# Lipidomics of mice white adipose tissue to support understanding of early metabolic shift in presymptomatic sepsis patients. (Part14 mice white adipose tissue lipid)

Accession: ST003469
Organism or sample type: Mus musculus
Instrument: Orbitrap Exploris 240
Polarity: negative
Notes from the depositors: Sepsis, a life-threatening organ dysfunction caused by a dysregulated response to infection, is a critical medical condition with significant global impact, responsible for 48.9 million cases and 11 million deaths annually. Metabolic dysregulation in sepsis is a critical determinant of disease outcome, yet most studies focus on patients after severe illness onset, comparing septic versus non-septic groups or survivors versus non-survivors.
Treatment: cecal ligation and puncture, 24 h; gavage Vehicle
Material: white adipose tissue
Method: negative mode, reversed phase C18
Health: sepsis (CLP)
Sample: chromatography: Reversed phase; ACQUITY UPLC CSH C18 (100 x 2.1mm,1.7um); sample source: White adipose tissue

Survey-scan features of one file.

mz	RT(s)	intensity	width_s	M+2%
849.661	855	6.5e5	5	39
668.575	855	5.7e5	5	31
989.648	855	4.0e5	5	-
1057.635	855	3.5e5	5	-
695.594	855	2.5e5	5	-
944.664	855	2.5e5	4	-
1072.602	855	2.3e5	5	-
1125.622	855	2.2e5	5	-
943.651	855	1.8e5	4	-
1337.271	855	1.7e5	5	-
973.670	855	1.4e5	4	-
708.615	855	1.4e5	3	-
1131.641	856	1.7e5	5	-
746.591	856	1.4e5	4	-
895.155	857	1.4e5	6	-
1248.219	857	9.6e5	7	74
1159.166	857	7.8e5	6	-
1247.219	857	7.5e5	9	-
1309.184	857	6.0e5	23	-
685.543	857	5.8e5	3	-
766.400	857	4.7e5	3	60
756.372	857	3.7e5	3	89
1161.165	857	3.3e5	5	26
757.504	857	3.2e5	3	-
239.949	857	2.2e5	12	-
753.530	857	2.1e5	3	-
776.429	857	1.8e5	3	46
210.950	857	1.7e5	13	-
684.546	857	1.6e5	5	-
862.653	857	1.4e5	8	-
1157.168	858	6.5e5	5	-
872.683	858	5.3e5	4	17
1353.190	858	2.9e5	15	-
893.155	858	1.6e5	7	-
940.669	858	1.3e5	3	-
1357.188	859	2.0e5	10	30
894.156	859	1.5e5	7	-
1268.174	859	5.8e5	4	70
1276.212	859	5.0e5	3	-
1257.287	859	3.6e5	3	102
1286.247	859	2.7e5	3	107
1258.152	859	1.8e5	4	95
711.559	860	5.2e5	5	13
1267.179	860	3.9e5	4	-
1266.171	860	2.9e5	4	-
1459.201	860	2.2e5	21	-
710.562	860	1.6e5	4	-
1371.158	860	1.3e5	18	-
802.445	860	1.3e5	4	36
1367.147	861	1.7e5	7	-
737.573	861	3.5e5	4	-
1307.276	861	3.2e5	4	-
1356.190	861	3.1e5	17	-
782.388	861	2.9e5	5	98
792.416	861	2.5e5	5	74
808.403	862	2.6e5	4	96
818.432	862	1.9e5	5	80
207.837	863	2.3e5	7	-
205.840	863	2.3e5	9	-
215.868	863	1.9e5	11	-
263.889	863	1.7e5	11	-
624.594	864	3.4e5	4	-
261.892	864	2.7e5	7	-
806.596	864	2.6e5	4	-
859.523	864	1.7e5	4	-
781.507	865	8.9e5	4	47
771.479	865	8.3e5	4	68
791.536	865	5.8e5	4	14
705.598	865	4.7e5	4	-
219.845	865	2.9e5	12	-
493.242	865	1.7e5	13	-
492.109	865	1.4e5	7	-
1398.235	865	3.0e5	10	-
502.138	865	2.2e5	7	-
221.842	865	2.2e5	12	-
763.585	865	1.9e5	4	-
1421.173	865	1.7e5	10	-
494.106	865	1.4e5	7	-
1310.185	866	4.8e5	22	40
1307.185	866	4.6e5	21	-
755.492	866	4.3e5	3	42
745.463	866	3.9e5	3	79
765.520	866	3.1e5	4	-
679.582	866	2.3e5	3	-
1397.236	866	2.1e5	10	-
1457.204	866	1.8e5	18	-
512.167	866	1.5e5	12	-
780.581	866	1.5e5	3	-
1097.201	867	3.2e5	5	109
924.675	867	2.6e5	3	-
846.658	867	2.4e5	5	46
1301.245	867	1.6e5	5	107
640.580	867	1.6e5	4	-
650.609	867	9.8e5	4	13
861.705	867	6.7e5	5	17
1187.250	867	2.9e5	5	-
1494.263	868	5.0e5	4	103
812.677	868	3.3e5	4	-
966.194	868	1.5e5	5	64
298.047	868	1.4e5	3	-
